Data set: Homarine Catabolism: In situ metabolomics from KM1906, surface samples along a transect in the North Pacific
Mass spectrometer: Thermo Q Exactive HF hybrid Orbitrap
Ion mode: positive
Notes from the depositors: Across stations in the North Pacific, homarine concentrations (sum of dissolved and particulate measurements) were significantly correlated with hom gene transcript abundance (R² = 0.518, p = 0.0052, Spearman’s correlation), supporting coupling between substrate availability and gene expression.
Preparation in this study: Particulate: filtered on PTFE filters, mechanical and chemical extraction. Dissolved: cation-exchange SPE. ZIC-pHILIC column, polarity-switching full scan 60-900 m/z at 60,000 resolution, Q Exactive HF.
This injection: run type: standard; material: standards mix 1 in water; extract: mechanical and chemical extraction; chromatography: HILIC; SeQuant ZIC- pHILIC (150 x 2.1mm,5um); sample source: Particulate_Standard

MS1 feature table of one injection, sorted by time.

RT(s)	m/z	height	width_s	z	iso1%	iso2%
710	74.024	5.8e4	21	-	-	-
710	181.122	3.6e4	16	-	-	-
710	181.058	3.5e4	15	-	-	-
710	158.093	3.5e4	19	-	-	-
710	387.056	3.4e4	7	-	-	-
710	185.070	2.9e4	25	-	-	-
710	168.946	2.9e4	12	-	-	-
710	351.199	2.6e4	13	-	-	-
710	184.144	2.3e4	6	-	-	-
710	397.916	2.1e4	7	-	-	-
711	141.066	8.3e4	15	-	-	-
711	133.097	7.5e4	18	-	-	-
711	180.982	6.2e4	103	-	-	-
711	182.111	4.4e4	21	-	-	-
711	125.000	3.3e4	24	-	-	-
711	166.050	2.2e4	91	-	-	-
712	340.028	9.8e4	21	-	-	-
712	228.037	6.4e4	15	-	-	-
712	265.177	4.2e4	95	-	-	-
712	216.979	4.1e4	22	-	-	-
712	140.986	2.7e4	7	-	-	-
712	138.066	2.4e4	88	-	-	-
712	234.134	1.9e4	10	-	-	-
713	160.074	8.3e4	15	-	-	-
713	199.991	6.6e4	14	-	-	-
713	307.018	5.6e4	13	-	-	-
713	169.002	5.4e4	67	-	-	-
713	130.098	5.3e4	20	-	-	-
713	117.066	4.6e4	9	-	-	-
713	199.082	3.8e4	18	-	-	-
713	227.278	2.9e4	7	-	-	-
713	222.029	2.1e4	5	-	-	-
713	129.066	2.1e4	10	-	-	-
714	254.080	7.4e4	16	-	-	-
714	485.012	2.5e4	12	-	-	-
714	82.053	2.3e4	22	-	-	-
714	208.170	1.9e4	5	-	-	-
715	200.103	1.0e5	17	-	-	-
715	116.035	7.1e4	20	-	-	-
715	373.181	3.8e4	13	-	-	-
715	212.022	2.7e4	20	-	-	-
715	166.966	2.7e4	53	-	-	-
715	107.086	2.5e4	7	-	-	-
715	199.035	2.4e4	12	-	-	-
715	203.139	2.3e4	9	-	-	-
715	147.984	2.1e4	9	-	-	-
716	140.034	9.0e4	14	-	-	-
716	178.107	8.8e4	18	-	-	-
716	188.948	4.1e4	57	-	-	-
716	190.050	4.0e4	73	-	-	-
716	98.061	3.1e4	30	-	-	-
716	170.118	2.9e4	67	-	-	-
716	213.048	2.8e4	12	-	-	-
716	361.074	2.7e4	22	-	-	-
717	237.108	5.9e4	11	-	-	-
717	381.103	5.8e4	15	-	-	-
717	117.960	2.6e4	45	-	-	-
717	276.015	6.0e4	15	-	-	-
717	252.144	3.7e4	17	-	-	-
717	403.085	3.4e4	14	-	-	-
717	575.936	3.0e4	8	-	-	-
717	254.033	3.0e4	12	-	-	-
717	340.348	3.0e4	29	-	-	-
717	279.119	2.8e4	6	-	-	-
717	465.984	2.8e4	8	-	-	-
717	110.060	2.3e4	17	-	-	-
717	251.985	2.2e4	51	-	-	-
717	138.055	2.2e4	9	-	-	-
717	115.076	2.1e4	10	-	-	-
717	264.048	2.1e4	11	-	-	-
717	106.053	2.1e4	8	-	-	-
718	242.001	7.7e4	15	-	-	-
718	395.068	2.6e4	6	-	-	-
718	81.070	2.1e4	12	-	-	-
719	214.984	9.5e4	101	-	-	-
719	447.027	5.5e4	17	-	-	-
719	107.061	3.6e4	7	-	-	-
719	114.066	2.9e4	59	-	-	-
719	284.295	2.4e4	59	-	-	-
719	84.056	2.3e4	47	-	-	-
719	170.997	2.1e4	18	-	-	-
719	368.425	2.1e4	6	-	-	-
720	112.062	9.3e4	14	-	-	-
720	182.064	5.5e4	12	-	-	-
720	227.273	3.1e4	29	-	-	-
721	85.077	2.9e4	47	-	-	-
721	355.368	2.4e4	21	-	-	-
722	66.035	3.0e4	53	-	-	-
722	211.169	2.6e4	37	-	-	-
722	306.014	2.6e4	12	-	-	-
722	111.067	2.4e4	15	-	-	-
722	191.111	1.9e4	6	-	-	-
723	164.971	6.7e4	93	-	-	-
723	299.258	2.2e4	23	-	-	-
723	108.081	2.0e4	10	-	-	-
723	157.122	2.0e4	6	-	-	-
724	284.995	6.0e4	17	-	-	-
724	327.078	2.1e4	6	-	-	-
724	188.128	2.1e4	12	-	-	-
725	306.977	4.0e4	14	-	-	-
725	278.987	2.9e4	11	-	-	-
725	85.051	2.6e4	31	-	-	-
725	536.166	2.4e4	14	-	-	-
725	183.160	2.4e4	31	-	-	-
725	195.088	2.1e4	74	-	-	-
726	202.964	3.8e4	63	-	-	-
726	419.315	2.7e4	88	-	-	-
726	127.112	2.2e4	6	-	-	-
727	232.912	4.2e4	20	-	-	-
727	105.045	3.6e4	29	-	-	-
727	142.061	2.0e4	9	-	-	-
727	176.139	2.0e4	6	-	-	-
728	317.083	4.9e4	15	-	-	-
728	185.117	2.0e4	20	-	-	-
728	210.930	4.8e4	60	-	-	-
728	123.055	2.6e4	85	-	-	-
728	213.160	2.1e4	22	-	-	-
729	64.016	7.8e4	176	-	-	-
729	398.913	2.6e4	10	-	-	-
729	147.984	2.1e4	47	-	-	-
729	121.101	1.9e4	10	-	-	-
730	443.135	3.4e4	15	-	-	-
730	211.096	2.6e4	24	-	-	-
730	224.945	2.4e4	56	-	-	-
730	165.091	2.1e4	7	-	-	-
731	224.972	3.1e4	14	-	-	-
731	214.180	2.1e4	13	-	-	-
731	184.144	2.0e4	15	-	-	-
732	680.480	2.2e4	31	-	-	-
732	339.065	2.1e4	7	-	-	-
732	108.045	2.1e4	28	-	-	-
732	352.260	2.0e4	6	-	-	-
732	264.090	2.0e4	12	-	-	-
732	242.222	1.9e4	7	-	-	-
733	230.916	9.0e4	48	-	-	-
733	320.079	5.7e4	20	-	-	-
733	93.070	2.4e4	40	-	-	-
733	421.126	2.0e4	17	-	-	-
734	184.980	8.6e4	13	-	-	-
734	206.140	2.3e4	8	-	-	-
734	239.128	2.2e4	20	-	-	-
734	114.111	1.9e4	6	-	-	-
735	268.104	2.1e4	20	-	-	-
735	230.175	2.1e4	47	-	-	-
736	402.143	6.4e4	17	-	-	-
737	233.020	5.6e4	13	-	-	-
737	477.122	1.9e4	9	-	-	-
738	211.038	5.2e4	12	-	-	-
739	199.054	2.4e4	56	-	-	-
739	183.102	2.2e4	78	-	-	-
739	172.153	1.9e4	26	-	-	-
740	129.102	2.4e4	122	-	-	-
740	172.097	2.4e4	56	-	-	-
740	190.071	2.3e4	11	-	-	-
740	206.967	2.1e4	15	-	-	-
740	89.080	1.9e4	35	-	-	-
741	222.950	5.1e4	48	-	-	-
741	425.267	2.0e4	12	-	-	-
742	232.019	1.9e4	13	-	-	-
743	358.996	4.0e4	12	-	-	-
744	252.967	3.5e4	18	-	-	-
744	249.961	2.3e4	41	-	-	-
744	490.914	2.0e4	10	-	-	-
744	292.947	1.9e4	10	-	-	-
744	117.103	1.9e4	13	-	-	-
745	552.871	3.2e4	106	-	-	-
745	169.086	2.0e4	22	-	-	-
745	81.070	2.0e4	12	-	-	-
745	130.967	1.9e4	20	-	-	-
745	318.939	5.3e4	37	-	-	-
745	395.920	5.0e4	105	-	-	-
745	92.071	2.2e4	29	-	-	-
745	115.050	2.0e4	8	-	-	-
745	89.060	2.0e4	38	-	-	-
745	378.905	1.9e4	26	-	-	-
747	60.058	1.0e5	29	-	-	-
747	250.051	3.4e4	82	-	-	-
748	157.122	1.9e4	28	-	-	-
749	191.111	2.3e4	53	-	-	-
750	316.188	4.1e4	78	-	-	-
750	96.056	2.8e4	71	-	-	-
750	279.903	2.7e4	37	-	-	-
750	381.881	2.4e4	27	-	-	-
750	460.854	2.0e4	23	-	-	-
750	258.127	1.9e4	14	-	-	-
750	294.206	1.9e4	23	-	-	-
751	294.952	6.8e4	95	-	-	-
751	399.891	5.7e4	52	-	-	-
751	240.918	4.1e4	36	-	-	-
751	84.081	3.0e4	68	-	-	-
751	582.839	2.7e4	33	-	-	-
751	304.248	2.4e4	141	-	-	-
751	127.112	2.2e4	33	-	-	-
751	140.143	2.2e4	11	-	-	-
751	266.173	2.1e4	76	-	-	-
751	438.829	2.1e4	17	-	-	-
751	193.159	2.0e4	26	-	-	-
752	218.936	9.5e4	90	-	-	-
752	398.913	3.2e4	26	-	-	-
753	378.862	3.2e4	19	-	-	-
753	108.081	2.5e4	181	-	-	-
753	111.067	2.3e4	28	-	-	-
753	252.109	1.9e4	16	-	-	-
753	138.055	1.9e4	20	-	-	-
754	356.880	6.9e4	30	-	-	-
754	144.927	5.5e4	89	-	-	-
754	234.918	5.0e4	26	-	-	-
754	140.082	4.6e4	76	-	-	-
754	239.128	2.0e4	6	-	-	-
754	323.910	1.9e4	7	-	-	-
754	153.077	1.9e4	57	-	-	-
755	300.885	6.5e4	35	-	-	-
755	478.865	6.5e4	48	-	-	-
755	300.928	1.9e4	24	-	-	-
756	140.959	5.3e4	107	-	-	-
757	105.045	3.3e4	42	-	-	-
757	335.978	2.3e4	49	-	-	-
758	482.836	2.7e4	20	-	-	-
758	313.996	2.5e4	23	-	-	-
758	176.139	2.2e4	8	-	-	-
759	476.891	2.0e4	22	-	-	-
760	280.900	2.2e4	40	-	-	-
761	161.128	8.5e4	29	-	-	-
761	220.925	3.8e4	64	-	-	-
761	338.870	3.4e4	27	-	-	-
761	416.847	2.8e4	26	-	-	-
761	200.201	2.1e4	30	-	-	-
761	383.877	1.9e4	25	-	-	-
762	193.095	3.0e4	78	-	-	-
762	556.842	2.3e4	40	-	-	-
762	504.862	2.0e4	15	-	-	-
762	260.151	1.9e4	23	-	-	-
763	108.045	2.6e4	55	-	-	-
764	234.134	1.9e4	24	-	-	-
765	240.967	2.7e4	18	-	-	-
765	174.113	2.0e4	44	-	-	-
765	136.076	1.9e4	36	-	-	-
766	189.113	2.3e4	47	-	-	-
766	227.212	2.3e4	73	-	-	-
766	123.081	2.1e4	89	-	-	-
766	468.920	2.0e4	9	-	-	-
766	340.268	2.0e4	14	-	-	-
766	355.368	2.0e4	25	-	-	-
768	352.909	5.4e4	60	-	-	-
770	200.975	8.4e4	18	-	-	-
770	225.016	2.8e4	11	-	-	-
770	438.974	2.7e4	16	-	-	-
770	321.914	1.9e4	13	-	-	-
771	274.932	5.1e4	38	-	-	-
771	313.996	2.1e4	32	-	-	-
771	130.967	2.0e4	21	-	-	-
771	578.869	2.0e4	19	-	-	-
771	356.279	1.9e4	9	-	-	-
772	261.037	4.9e4	16	-	-	-
772	207.005	4.7e4	11	-	-	-
772	564.929	3.0e4	9	-	-	-
772	309.094	2.1e4	13	-	-	-
772	326.983	2.1e4	13	-	-	-
772	172.153	1.9e4	35	-	-	-
772	190.011	1.9e4	18	-	-	-
773	248.983	8.9e4	21	-	-	-
773	382.978	6.4e4	17	-	-	-
773	176.962	3.6e4	20	-	-	-
773	321.004	2.8e4	14	-	-	-
773	284.983	2.5e4	16	-	-	-
773	366.952	2.4e4	21	-	-	-
773	464.970	2.4e4	14	-	-	-
773	420.332	1.9e4	13	-	-	-
774	278.063	5.8e4	15	-	-	-
774	81.034	3.1e4	17	-	-	-
774	297.049	2.7e4	64	-	-	-
774	98.060	1.9e4	32	-	-	-
776	60.058	1.0e5	22	-	-	-
776	188.032	4.2e4	29	-	-	-
776	189.016	2.6e4	26	-	-	-
776	314.971	2.1e4	22	-	-	-
776	486.952	2.1e4	20	-	-	-
777	270.964	5.5e4	23	-	-	-
777	142.948	3.7e4	41	-	-	-
777	114.067	2.0e4	163	-	-	-
777	157.170	1.9e4	11	-	-	-
778	140.011	9.8e4	22	-	-	-
778	236.951	4.8e4	20	-	-	-
778	72.045	3.8e4	55	-	-	-
778	414.931	3.3e4	21	-	-	-
779	492.909	2.4e4	29	-	-	-
779	392.949	2.3e4	22	-	-	-
779	327.078	1.9e4	22	-	-	-
780	192.987	1.0e5	22	-	-	-
780	292.946	7.0e4	22	-	-	-
780	310.957	4.8e4	23	-	-	-
780	164.930	4.1e4	26	-	-	-
780	136.076	2.1e4	18	-	-	-
780	206.043	2.1e4	17	-	-	-
780	111.117	1.9e4	28	-	-	-
781	227.183	2.4e4	72	-	-	-
783	484.117	4.3e4	16	-	-	-
783	378.905	2.0e4	4	-	-	-
784	82.053	2.0e4	9	-	-	-
784	183.160	1.9e4	9	-	-	-
785	147.080	2.9e4	65	-	-	-
786	397.916	5.0e4	48	-	-	-
786	96.958	2.0e4	47	-	-	-
786	222.964	2.0e4	22	-	-	-
787	168.946	5.2e4	88	-	-	-
787	383.877	2.1e4	48	-	-	-
787	460.854	2.1e4	51	-	-	-
788	231.159	2.1e4	22	-	-	-
788	111.067	1.9e4	15	-	-	-
790	452.881	2.0e4	12	-	-	-
791	382.877	8.1e4	55	-	-	-
791	401.887	5.3e4	53	-	-	-
791	381.880	2.2e4	47	-	-	-
791	416.847	2.0e4	50	-	-	-
791	477.869	1.9e4	21	-	-	-
792	279.903	2.8e4	53	-	-	-
793	200.982	3.7e4	20	-	-	-
794	422.869	4.4e4	46	-	-	-
795	84.056	2.3e4	29	-	-	-
795	476.891	2.1e4	24	-	-	-
795	556.842	2.1e4	47	-	-	-
796	214.180	2.1e4	57	-	-	-
797	304.899	3.9e4	54	-	-	-
797	268.250	2.5e4	84	-	-	-
797	473.897	2.3e4	118	-	-	-
797	127.087	1.9e4	18	-	-	-
797	137.984	1.9e4	26	-	-	-
798	427.095	5.2e4	15	-	-	-
798	680.480	2.1e4	30	-	-	-
799	60.058	9.5e4	26	-	-	-
799	357.076	8.6e4	13	-	-	-
799	369.107	5.9e4	14	-	-	-
799	518.901	2.3e4	57	-	-	-
799	321.914	2.1e4	51	-	-	-
799	227.263	2.0e4	22	-	-	-
799	456.883	1.9e4	33	-	-	-
800	596.879	2.2e4	46	-	-	-
801	77.039	4.1e4	14	-	-	-
802	504.862	2.4e4	41	-	-	-
803	474.894	1.0e5	111	-	-	-
803	402.885	3.4e4	48	-	-	-
804	105.045	2.8e4	22	-	-	-
804	476.891	2.1e4	32	-	-	-
804	89.060	2.1e4	79	-	-	-
804	449.077	2.0e4	12	-	-	-
804	113.060	2.0e4	9	-	-	-
806	123.077	3.7e4	24	-	-	-
806	174.113	2.0e4	89	-	-	-
807	582.839	2.8e4	51	-	-	-
807	355.259	2.3e4	31	-	-	-
808	122.027	5.8e4	38	-	-	-
808	103.087	2.9e4	50	-	-	-
808	373.093	2.6e4	26	-	-	-
809	482.836	2.5e4	38	-	-	-
810	63.058	2.5e4	33	-	-	-
810	300.192	2.3e4	27	-	-	-
810	596.878	2.0e4	25	-	-	-
810	280.900	1.9e4	45	-	-	-
811	140.037	8.6e4	24	-	-	-
811	357.098	4.3e4	34	-	-	-
811	339.014	3.9e4	16	-	-	-
811	78.956	2.0e4	62	-	-	-
811	244.933	2.0e4	17	-	-	-
811	327.078	2.0e4	5	-	-	-
811	138.055	1.9e4	13	-	-	-
812	99.044	2.8e4	23	-	-	-
812	393.958	2.5e4	17	-	-	-
812	366.373	2.0e4	27	-	-	-
813	326.983	2.8e4	18	-	-	-
813	438.974	2.2e4	14	-	-	-
813	578.868	1.9e4	42	-	-	-
813	302.993	2.3e4	11	-	-	-
814	207.005	7.5e4	14	-	-	-
814	176.962	2.1e4	25	-	-	-
815	322.910	8.2e4	55	-	-	-
815	382.978	8.1e4	15	-	-	-
815	564.930	2.6e4	9	-	-	-
816	140.037	8.0e4	16	-	-	-
816	77.039	3.2e4	15	-	-	-
816	167.093	2.3e4	62	-	-	-
817	64.065	1.9e4	19	-	-	-
818	341.095	2.2e4	14	-	-	-
818	319.114	2.0e4	11	-	-	-
820	479.864	2.4e4	49	-	-	-
820	112.980	2.0e4	42	-	-	-
821	475.894	2.9e4	63	-	-	-
821	222.950	2.3e4	15	-	-	-
822	96.056	5.3e4	12	-	-	-
822	120.056	5.1e4	15	-	-	-
822	85.051	4.8e4	18	-	-	-
822	159.022	3.6e4	18	-	-	-
822	111.067	2.6e4	23	-	-	-
822	144.081	2.4e4	29	-	-	-
823	440.906	1.9e4	50	-	-	-
824	412.915	3.3e4	14	-	-	-
824	107.061	2.3e4	12	-	-	-
824	130.967	2.3e4	68	-	-	-
824	148.112	1.9e4	31	-	-	-
825	275.142	3.6e4	46	-	-	-
825	536.166	2.7e4	19	-	-	-
